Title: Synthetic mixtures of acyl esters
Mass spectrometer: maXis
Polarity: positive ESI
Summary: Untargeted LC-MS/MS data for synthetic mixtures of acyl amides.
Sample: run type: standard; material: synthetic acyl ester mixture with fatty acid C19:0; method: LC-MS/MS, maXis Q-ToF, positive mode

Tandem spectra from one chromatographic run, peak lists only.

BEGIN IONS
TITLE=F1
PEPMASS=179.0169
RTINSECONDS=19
159.007 100
174.983 14
157.010 14
156.973 7
161.003 6
150.949 5
END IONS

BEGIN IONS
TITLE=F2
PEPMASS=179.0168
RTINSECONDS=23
159.007 100
174.984 11
156.973 9
160.010 4
161.001 4
150.948 4
END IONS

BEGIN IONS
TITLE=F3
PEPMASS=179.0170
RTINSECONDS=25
159.007 100
174.986 7
END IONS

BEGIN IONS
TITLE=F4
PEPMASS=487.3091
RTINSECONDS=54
355.263 100
356.267 35
373.273 10
337.253 10
199.147 8
245.154 7
159.116 7
213.163 6
357.268 6
319.240 4
374.280 4
425.268 4
147.120 3
209.138 3
261.187 3
273.183 3
255.204 3
145.096 3
229.159 3
301.218 3
173.129 3
221.151 3
END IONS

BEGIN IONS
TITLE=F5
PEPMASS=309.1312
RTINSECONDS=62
170.956 100
152.944 84
188.967 72
172.952 36
154.943 23
190.962 20
309.133 14
232.955 10
248.973 10
171.957 8
230.960 8
206.976 5
188.928 5
186.927 5
END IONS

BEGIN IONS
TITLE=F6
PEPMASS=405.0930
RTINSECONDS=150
327.079 100
328.083 18
153.070 11
233.034 10
251.047 9
215.026 4
329.086 4
152.061 4
171.083 3
229.099 3
223.072 2
179.064 2
END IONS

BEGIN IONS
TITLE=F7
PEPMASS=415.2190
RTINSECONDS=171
341.094 100
337.205 22
355.217 13
247.053 8
319.194 6
259.123 5
152.062 5
233.036 5
229.042 4
241.113 3
228.093 3
265.062 3
356.224 3
223.099 2
251.041 2
320.200 2
END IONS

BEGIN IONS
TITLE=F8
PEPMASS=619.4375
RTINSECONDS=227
540.006 100
619.437 56
477.988 39
558.018 30
475.994 21
455.986 18
393.972 18
413.979 14
415.971 12
541.010 11
331.952 10
351.961 7
457.984 6
309.951 5
287.945 4
411.980 4
289.942 4
291.935 4
333.944 3
329.953 3
414.969 3
290.926 3
END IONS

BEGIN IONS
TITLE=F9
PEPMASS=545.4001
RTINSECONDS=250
545.402 100
349.187 3
END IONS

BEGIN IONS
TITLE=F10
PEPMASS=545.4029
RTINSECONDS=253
545.403 100
209.120 2
END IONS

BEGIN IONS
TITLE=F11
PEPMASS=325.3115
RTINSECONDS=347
163.109 100
156.134 98
END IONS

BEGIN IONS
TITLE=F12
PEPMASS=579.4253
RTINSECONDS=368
579.424 100
576.415 16
367.240 13
197.076 13
209.076 10
577.422 10
409.295 9
261.147 9
251.123 8
577.359 8
391.284 8
577.287 8
395.272 7
309.168 7
405.303 7
191.104 6
181.081 6
223.096 6
325.198 6
392.288 6
437.321 6
339.138 5
END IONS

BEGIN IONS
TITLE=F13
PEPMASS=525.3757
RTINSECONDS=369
525.377 100
522.602 17
523.601 9
313.210 5
163.075 4
209.076 3
237.111 2
523.250 2
295.152 2
523.328 2
251.129 2
211.095 2
469.333 2
197.081 2
265.107 2
239.088 2
179.070 2
309.124 2
151.152 2
353.190 1
END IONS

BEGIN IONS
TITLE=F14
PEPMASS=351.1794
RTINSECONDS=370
284.296 100
298.307 67
349.169 44
351.179 43
293.131 21
221.112 21
294.140 20
235.091 19
333.201 16
END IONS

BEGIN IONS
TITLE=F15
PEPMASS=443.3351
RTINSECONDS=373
443.336 100
441.292 12
209.077 6
284.292 6
177.090 5
END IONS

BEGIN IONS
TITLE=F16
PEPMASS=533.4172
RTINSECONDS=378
531.386 100
533.419 27
255.122 7
321.240 5
282.271 5
295.159 5
195.096 5
205.155 4
181.084 4
193.090 4
307.118 4
309.133 4
209.080 4
END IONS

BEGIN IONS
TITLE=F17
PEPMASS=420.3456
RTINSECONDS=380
420.346 100
149.026 13
418.348 8
265.103 7
209.079 6
349.166 5
END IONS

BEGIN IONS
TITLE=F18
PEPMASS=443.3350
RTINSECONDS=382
443.335 100
181.084 8
209.078 8
179.068 6
237.105 6
235.134 4
149.131 4
197.078 4
END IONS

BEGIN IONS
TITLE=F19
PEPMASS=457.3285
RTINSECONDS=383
343.258 100
344.259 24
209.080 8
455.227 7
197.080 5
237.110 5
181.084 5
193.082 5
159.039 3
345.261 3
237.149 3
END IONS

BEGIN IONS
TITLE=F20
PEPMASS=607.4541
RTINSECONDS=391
607.452 100
605.422 49
353.227 14
395.279 10
409.287 10
451.330 8
465.352 6
547.431 6
437.318 6
193.082 6
423.316 6
433.331 6
237.108 5
221.118 5
405.297 4
279.122 4
311.150 4
291.123 4
461.352 4
605.298 4
307.150 4
353.193 4
END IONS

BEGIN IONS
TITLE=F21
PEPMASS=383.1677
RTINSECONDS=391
298.310 100
299.315 32
209.077 15
380.389 15
237.111 12
179.068 10
381.183 8
381.395 7
193.083 7
197.076 6
255.118 5
300.316 5
207.102 4
251.092 4
END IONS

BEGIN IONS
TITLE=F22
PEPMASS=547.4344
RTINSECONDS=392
547.433 100
545.402 46
321.244 7
207.097 4
433.325 4
298.349 4
487.417 3
293.166 3
179.061 3
337.162 3
221.115 3
195.100 3
255.121 3
488.419 3
177.164 3
181.082 3
267.124 3
487.369 3
END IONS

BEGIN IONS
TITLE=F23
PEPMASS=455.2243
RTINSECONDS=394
209.078 100
267.118 44
197.077 42
193.081 33
195.103 33
181.083 33
179.105 31
265.141 28
453.251 28
323.145 28
237.110 28
325.165 26
235.130 25
453.213 24
223.094 22
365.162 22
263.126 21
295.157 21
265.108 21
177.091 20
251.086 19
249.149 18
END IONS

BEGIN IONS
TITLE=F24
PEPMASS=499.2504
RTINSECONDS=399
313.212 100
327.227 21
314.213 18
496.407 12
299.197 12
229.117 11
209.079 6
497.365 6
181.082 5
237.109 5
215.104 4
328.226 4
195.173 4
211.097 3
221.115 3
179.103 3
497.278 3
243.130 3
253.138 3
251.128 3
295.153 3
253.097 3
END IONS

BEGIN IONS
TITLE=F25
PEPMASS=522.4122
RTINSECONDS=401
522.413 100
181.119 29
295.151 7
320.291 7
520.344 6
163.071 5
195.104 4
193.083 4
199.133 4
293.170 4
149.133 4
223.092 4
279.118 4
349.195 3
209.074 3
335.189 3
237.144 3
361.239 3
519.395 3
237.109 3
277.146 3
291.150 3
END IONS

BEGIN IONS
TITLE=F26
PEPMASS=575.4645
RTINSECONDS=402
275.160 100
331.224 71
573.482 51
235.130 47
573.413 45
573.371 45
181.086 40
335.237 37
573.286 34
572.450 33
507.407 32
221.107 30
237.115 26
195.100 24
END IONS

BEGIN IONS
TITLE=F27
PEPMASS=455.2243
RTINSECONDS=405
209.076 100
267.119 87
193.084 71
455.227 66
251.088 59
255.120 58
237.109 55
197.079 51
253.105 48
223.095 46
181.084 45
251.124 45
253.146 45
395.166 37
156.137 36
163.074 35
239.084 33
209.114 33
179.104 31
453.236 31
187.037 28
221.112 28
END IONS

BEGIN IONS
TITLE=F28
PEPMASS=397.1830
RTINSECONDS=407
209.079 100
237.110 43
267.121 42
397.179 41
207.099 36
395.203 36
221.113 30
193.084 29
179.102 27
179.068 27
159.116 25
307.152 23
210.082 22
235.128 22
395.164 20
265.103 17
283.112 17
267.084 16
341.091 16
165.052 16
225.073 16
251.127 15
END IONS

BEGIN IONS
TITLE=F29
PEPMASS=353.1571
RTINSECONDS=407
223.094 100
209.077 95
351.140 87
179.068 67
265.140 56
163.073 53
351.215 53
313.308 49
179.102 46
181.081 39
193.083 38
291.119 37
233.117 37
181.047 37
293.132 35
193.050 34
END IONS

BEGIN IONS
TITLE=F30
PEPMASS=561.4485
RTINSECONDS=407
561.444 100
559.431 29
559.499 28
559.369 23
267.115 23
211.096 22
321.229 20
209.077 18
277.102 18
559.316 18
193.084 16
309.172 16
559.273 16
379.130 16
265.138 14
502.432 14
END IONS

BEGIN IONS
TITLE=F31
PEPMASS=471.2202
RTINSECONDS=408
209.079 100
195.098 60
267.119 60
341.157 54
469.204 53
177.088 41
179.071 41
181.085 39
469.241 38
197.084 38
251.091 38
164.079 36
281.136 33
237.113 33
265.102 32
469.284 32
207.098 29
165.052 29
279.118 27
255.119 26
253.143 26
469.164 25
END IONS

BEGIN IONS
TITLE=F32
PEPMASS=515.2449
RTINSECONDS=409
181.083 100
163.149 94
211.094 46
255.119 42
223.204 40
165.053 39
325.166 36
181.162 35
279.153 34
197.080 34
235.129 31
193.086 31
237.221 31
195.172 29
253.102 28
237.110 28
513.264 28
167.141 27
209.076 26
239.086 25
195.096 24
267.123 24
END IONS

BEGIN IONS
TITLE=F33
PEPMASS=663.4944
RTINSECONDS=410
663.486 100
395.257 26
396.259 12
661.458 7
329.154 7
661.548 6
209.079 5
151.076 5
265.106 5
195.099 4
660.526 4
223.096 4
237.112 4
380.384 4
197.076 4
179.101 3
181.086 3
323.150 3
323.186 3
END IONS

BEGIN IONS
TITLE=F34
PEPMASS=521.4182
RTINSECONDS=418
521.419 100
518.379 17
226.183 12
519.384 11
519.322 10
237.113 8
293.134 8
221.118 6
221.081 6
519.249 5
180.173 5
195.098 5
193.085 5
251.122 4
179.071 4
251.169 4
163.080 4
249.112 4
263.134 4
270.317 4
END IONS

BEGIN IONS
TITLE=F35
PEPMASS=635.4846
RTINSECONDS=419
635.484 100
633.458 42
633.418 19
197.076 7
437.324 7
179.068 7
367.247 6
381.261 6
633.319 6
329.160 5
423.305 5
181.088 4
195.099 4
193.083 4
335.230 4
575.458 4
207.135 4
251.088 4
465.349 4
349.178 3
324.146 3
419.323 3
END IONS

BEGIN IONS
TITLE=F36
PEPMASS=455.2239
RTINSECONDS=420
209.078 100
181.083 94
223.091 80
323.149 74
267.124 71
193.083 69
177.090 61
163.076 59
211.091 56
295.157 55
269.143 54
453.206 52
325.163 50
452.256 49
221.106 48
181.047 47
265.141 46
197.075 46
237.107 41
255.122 40
235.130 39
307.154 39
END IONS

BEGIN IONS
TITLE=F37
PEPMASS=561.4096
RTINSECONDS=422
561.404 100
405.295 18
293.174 14
519.368 11
559.395 7
323.257 6
197.080 6
558.500 5
294.177 5
251.125 4
559.335 4
520.370 4
285.130 4
181.084 3
239.087 3
321.214 2
298.146 2
559.466 2
211.089 2
END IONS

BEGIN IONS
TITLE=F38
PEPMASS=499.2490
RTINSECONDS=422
251.127 100
181.080 92
497.271 63
193.086 58
293.133 53
237.108 49
301.217 47
309.165 46
179.068 44
209.075 40
223.098 39
255.122 39
197.081 38
437.260 37
253.110 36
269.138 34
END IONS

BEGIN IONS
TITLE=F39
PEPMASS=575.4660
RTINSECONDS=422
573.501 100
181.083 68
573.392 63
269.140 60
197.077 54
573.282 52
573.463 46
335.241 45
329.160 40
237.107 40
331.187 38
211.094 37
195.097 30
278.139 30
249.102 30
265.105 29
END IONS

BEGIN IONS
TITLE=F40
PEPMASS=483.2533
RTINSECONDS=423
184.169 100
202.181 28
237.111 14
181.084 12
179.067 12
239.091 11
481.247 11
193.084 10
223.093 9
185.174 9
177.091 8
481.298 7
293.138 7
209.079 7
235.132 7
267.121 7
163.075 7
337.160 6
179.106 5
295.149 5
411.206 5
END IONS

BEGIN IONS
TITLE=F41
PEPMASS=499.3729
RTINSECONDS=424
343.258 100
201.087 16
344.263 14
237.109 13
499.373 12
197.076 9
251.129 7
235.132 7
325.162 6
181.083 6
211.093 6
497.271 6
497.222 5
496.290 5
209.079 5
325.123 4
291.209 4
369.194 4
167.067 4
263.136 4
223.093 4
335.251 4
END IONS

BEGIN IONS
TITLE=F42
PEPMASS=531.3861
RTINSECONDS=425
531.389 100
181.081 5
343.258 4
529.419 4
529.460 3
211.096 3
237.106 3
529.336 3
223.093 2
267.119 2
529.266 2
197.115 2
325.169 2
179.066 2
END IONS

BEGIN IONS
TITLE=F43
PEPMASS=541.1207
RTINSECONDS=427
541.120 100
300.063 6
301.058 5
167.054 3
181.083 3
179.105 3
237.110 3
209.076 3
302.060 3
223.096 3
195.099 3
149.043 2
268.263 2
269.135 2
299.066 2
539.274 2
253.141 2
193.082 2
147.062 2
253.104 2
409.223 2
361.020 2
END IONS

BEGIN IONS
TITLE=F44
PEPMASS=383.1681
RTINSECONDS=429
340.358 100
341.361 26
298.310 17
342.365 4
299.312 3
280.299 2
END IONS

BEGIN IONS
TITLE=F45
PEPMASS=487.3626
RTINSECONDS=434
487.361 100
485.340 3
485.382 3
197.080 2
255.119 2
223.094 2
179.106 2
END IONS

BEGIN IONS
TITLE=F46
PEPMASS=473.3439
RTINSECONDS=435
473.344 100
193.083 8
471.336 8
209.079 6
255.122 6
291.128 5
179.067 4
165.087 4
END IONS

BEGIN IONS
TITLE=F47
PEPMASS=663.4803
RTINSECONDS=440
663.476 100
549.416 25
251.125 18
365.192 15
550.416 11
435.342 7
252.129 3
551.426 3
661.336 2
377.262 2
181.087 2
661.448 2
660.523 2
221.117 2
495.271 2
323.146 2
267.123 2
END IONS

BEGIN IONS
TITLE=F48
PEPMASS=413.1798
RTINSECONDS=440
209.078 100
181.084 58
410.433 47
197.079 45
411.195 35
411.290 34
235.136 28
END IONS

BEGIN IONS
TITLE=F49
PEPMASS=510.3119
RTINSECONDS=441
510.312 100
248.164 55
249.169 8
398.189 6
343.257 6
399.191 3
357.273 2
207.098 1
150.091 1
END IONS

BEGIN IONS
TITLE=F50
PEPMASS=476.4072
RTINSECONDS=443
473.345 100
474.347 39
197.079 9
181.082 7
191.067 6
347.257 5
END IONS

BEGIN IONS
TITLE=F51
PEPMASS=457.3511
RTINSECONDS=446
457.348 100
195.097 5
255.122 4
209.079 4
197.077 4
181.084 3
267.120 3
191.067 3
455.338 3
283.112 3
349.199 3
221.116 3
END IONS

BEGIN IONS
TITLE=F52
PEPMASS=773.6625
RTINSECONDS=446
773.664 100
489.390 5
519.441 5
505.422 5
771.660 5
771.620 4
237.112 4
490.391 2
197.078 2
255.113 2
181.084 2
770.680 2
520.443 2
250.115 2
END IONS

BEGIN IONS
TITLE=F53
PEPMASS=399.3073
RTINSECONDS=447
399.308 100
354.370 14
181.082 8
355.379 5
397.423 5
267.123 3
356.377 3
209.082 3
396.420 3
197.114 2
179.100 2
END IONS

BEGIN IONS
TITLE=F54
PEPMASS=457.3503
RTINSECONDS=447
457.350 100
197.082 5
255.122 5
193.090 4
153.085 4
183.061 4
195.100 3
267.116 3
455.335 3
455.442 3
END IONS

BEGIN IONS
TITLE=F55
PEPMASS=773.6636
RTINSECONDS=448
773.663 100
411.331 7
489.394 5
771.659 4
519.436 4
505.431 3
253.140 3
269.138 3
385.183 2
153.051 2
561.491 2
195.097 2
427.228 2
520.445 2
771.594 2
490.395 2
223.098 2
197.080 2
221.109 2
251.130 2
179.069 2
END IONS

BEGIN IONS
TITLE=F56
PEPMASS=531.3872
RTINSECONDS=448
531.386 100
234.184 4
197.078 4
529.365 3
181.084 3
209.077 3
529.461 3
271.115 3
255.118 2
267.122 2
195.103 2
283.113 2
329.155 2
END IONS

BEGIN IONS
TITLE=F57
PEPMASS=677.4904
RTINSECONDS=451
677.491 100
365.192 15
563.427 11
391.278 10
547.390 8
251.131 7
197.080 7
397.315 6
564.430 6
674.403 6
END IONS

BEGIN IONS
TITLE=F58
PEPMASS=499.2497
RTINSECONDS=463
181.083 100
209.080 72
251.128 59
497.307 51
255.121 42
211.094 36
497.270 35
183.061 34
195.059 33
325.163 32
179.064 30
253.139 27
295.153 27
END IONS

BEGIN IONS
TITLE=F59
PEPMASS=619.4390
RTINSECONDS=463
619.438 100
540.008 13
617.484 7
558.016 6
477.989 6
617.424 6
455.984 4
413.975 4
616.559 4
393.965 3
255.118 3
197.082 3
616.507 3
329.154 3
415.971 3
274.931 2
END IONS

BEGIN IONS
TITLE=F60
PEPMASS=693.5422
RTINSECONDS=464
693.542 100
395.255 39
396.260 10
397.266 2
691.500 1
356.270 1
329.161 1
END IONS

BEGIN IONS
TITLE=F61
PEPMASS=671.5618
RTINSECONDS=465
355.264 100
356.268 31
245.153 10
337.251 10
669.579 9
159.117 8
367.168 8
209.076 8
213.162 7
227.145 7
273.185 7
225.165 6
237.114 6
329.156 6
247.165 6
319.243 6
205.082 5
341.159 5
197.080 5
669.332 5
357.266 5
297.136 5
END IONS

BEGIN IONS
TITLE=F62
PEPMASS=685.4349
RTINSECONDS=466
685.435 100
END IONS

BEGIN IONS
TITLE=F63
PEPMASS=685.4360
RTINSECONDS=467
685.436 100
END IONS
